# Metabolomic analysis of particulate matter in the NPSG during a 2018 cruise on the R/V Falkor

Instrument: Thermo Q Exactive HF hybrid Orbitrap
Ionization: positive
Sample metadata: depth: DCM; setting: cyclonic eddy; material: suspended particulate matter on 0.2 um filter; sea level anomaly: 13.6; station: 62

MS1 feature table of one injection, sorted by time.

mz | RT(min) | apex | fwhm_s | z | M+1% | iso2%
60.053 | 0.06 | 9.7e4 | 7 | - | - | -
87.056 | 0.10 | 1.6e5 | 15 | - | - | -
136.971 | 0.12 | 3.2e5 | 3 | - | - | -
81.045 | 0.12 | 3.1e5 | 7 | - | - | -
86.061 | 0.12 | 3.0e5 | 11 | - | - | -
93.022 | 0.12 | 2.2e5 | 10 | - | - | -
623.830 | 0.13 | 3.3e5 | 5 | - | - | -
791.795 | 0.13 | 2.5e5 | 5 | - | - | -
98.061 | 0.13 | 2.4e5 | 6 | - | - | -
717.332 | 0.13 | 1.9e5 | 5 | - | - | -
120.056 | 0.13 | 1.7e5 | 6 | - | - | -
334.875 | 0.15 | 3.5e5 | 7 | - | - | -
581.839 | 0.15 | 3.1e5 | 7 | - | - | -
186.912 | 0.15 | 3.1e5 | 9 | - | - | -
134.071 | 0.15 | 2.3e5 | 4 | - | - | -
146.926 | 0.15 | 2.3e5 | 11 | - | - | -
312.892 | 0.15 | 2.1e5 | 7 | - | - | -
104.009 | 0.15 | 1.7e5 | 21 | - | - | -
228.902 | 0.15 | 1.6e5 | 8 | - | - | -
480.857 | 0.15 | 1.6e5 | 6 | - | - | -
137.107 | 0.15 | 1.2e5 | 21 | - | - | -
164.921 | 0.16 | 3.5e5 | 9 | - | - | -
398.872 | 0.16 | 3.0e5 | 6 | - | - | -
310.877 | 0.16 | 2.4e5 | 6 | - | - | -
270.885 | 0.16 | 2.1e5 | 6 | - | - | -
311.147 | 0.16 | 2.1e5 | 46 | - | - | -
295.152 | 0.16 | 2.0e5 | 23 | - | - | -
129.333 | 0.16 | 2.0e5 | 9 | - | - | -
128.576 | 0.16 | 2.0e5 | 9 | - | - | -
327.142 | 0.16 | 1.9e5 | 32 | - | - | -
209.973 | 0.16 | 1.5e5 | 6 | - | - | -
211.094 | 0.16 | 1.4e5 | 9 | - | - | -
123.092 | 0.16 | 1.4e5 | 139 | - | - | -
162.929 | 0.16 | 1.3e5 | 38 | - | - | -
302.905 | 0.16 | 9.8e4 | 7 | - | - | -
143.082 | 0.16 | 9.7e4 | 14 | - | - | -
60.064 | 0.16 | 9.6e4 | 26 | - | - | -
126.092 | 0.16 | 7.5e4 | 93 | - | - | -
271.115 | 0.18 | 2.5e5 | 101 | - | - | -
102.092 | 0.18 | 2.4e5 | 475 | - | - | -
204.913 | 0.18 | 2.4e5 | 9 | - | - | -
251.126 | 0.18 | 1.7e5 | 25 | - | - | -
120.941 | 0.18 | 1.5e5 | 8 | - | - | -
325.162 | 0.18 | 1.4e5 | 43 | - | - | -
369.189 | 0.18 | 1.4e5 | 48 | - | - | -
228.934 | 0.18 | 1.2e5 | 19 | - | - | -
308.886 | 0.18 | 9.8e4 | 10 | - | - | -
112.062 | 0.18 | 8.2e4 | 7 | - | - | -
269.137 | 0.20 | 2.4e5 | 117 | - | - | -
268.894 | 0.20 | 1.8e5 | 16 | - | - | -
297.131 | 0.20 | 1.4e5 | 48 | - | - | -
185.154 | 0.20 | 7.9e4 | 7 | - | - | -
282.279 | 0.21 | 2.9e5 | 98 | - | - | -
313.163 | 0.21 | 1.7e5 | 370 | - | - | -
334.944 | 0.21 | 1.2e5 | 26 | - | - | -
239.089 | 0.21 | 8.8e4 | 30 | - | - | -
383.205 | 0.21 | 8.8e4 | 112 | - | - | -
191.029 | 0.21 | 7.8e4 | 55 | - | - | -
184.889 | 0.21 | 5.4e4 | 7 | - | - | -
129.091 | 0.23 | 9.4e4 | 6 | - | - | -
427.231 | 0.23 | 6.4e4 | 17 | - | - | -
103.087 | 0.24 | 6.0e4 | 7 | - | - | -
94.066 | 0.26 | 3.5e5 | 25 | - | - | -
105.043 | 0.26 | 3.2e5 | 32 | - | - | -
353.157 | 0.26 | 7.3e4 | 43 | - | - | -
341.157 | 0.27 | 1.9e5 | 116 | - | - | -
385.183 | 0.27 | 1.4e5 | 48 | - | - | -
290.269 | 0.27 | 5.9e4 | 39 | - | - | -
136.076 | 0.29 | 2.3e5 | 32 | - | - | -
315.142 | 0.29 | 6.4e4 | 6 | - | - | -
299.185 | 0.29 | 5.4e4 | 11 | - | - | -
128.107 | 0.29 | 5.2e4 | 19 | - | - | -
202.922 | 0.30 | 2.1e5 | 31 | - | - | -
188.942 | 0.30 | 1.9e5 | 32 | - | - | -
357.152 | 0.30 | 7.7e4 | 81 | - | - | -
119.090 | 0.30 | 6.9e4 | 82 | - | - | -
170.089 | 0.30 | 6.3e4 | 6 | - | - | -
164.107 | 0.30 | 5.6e4 | 11 | - | - | -
402.249 | 0.30 | 5.2e4 | 5 | - | - | -
294.952 | 0.32 | 2.2e5 | 51 | - | - | -
283.115 | 0.32 | 1.8e5 | 126 | - | - | -
203.956 | 0.32 | 9.3e4 | 62 | - | - | -
247.167 | 0.32 | 7.4e4 | 22 | - | - | -
139.086 | 0.32 | 7.1e4 | 76 | - | - | -
358.222 | 0.32 | 6.1e4 | 10 | - | - | -
213.099 | 0.32 | 5.9e4 | 15 | - | - | -
385.221 | 0.33 | 8.1e4 | 13 | - | - | -
138.055 | 0.33 | 7.1e4 | 105 | - | - | -
339.179 | 0.33 | 6.3e4 | 19 | - | - | -
351.178 | 0.33 | 6.2e4 | 28 | - | - | -
140.144 | 0.33 | 5.8e4 | 13 | - | - | -
108.081 | 0.37 | 1.6e5 | 61 | - | - | -
383.168 | 0.37 | 7.5e4 | 8 | - | - | -
335.190 | 0.37 | 5.7e4 | 6 | - | - | -
374.254 | 0.37 | 5.6e4 | 9 | - | - | -
313.996 | 0.38 | 2.3e5 | 98 | - | - | -
335.978 | 0.38 | 1.2e5 | 66 | - | - | -
118.123 | 0.38 | 7.4e4 | 12 | - | - | -
443.226 | 0.38 | 5.5e4 | 8 | - | - | -
284.149 | 0.38 | 5.5e4 | 14 | - | - | -
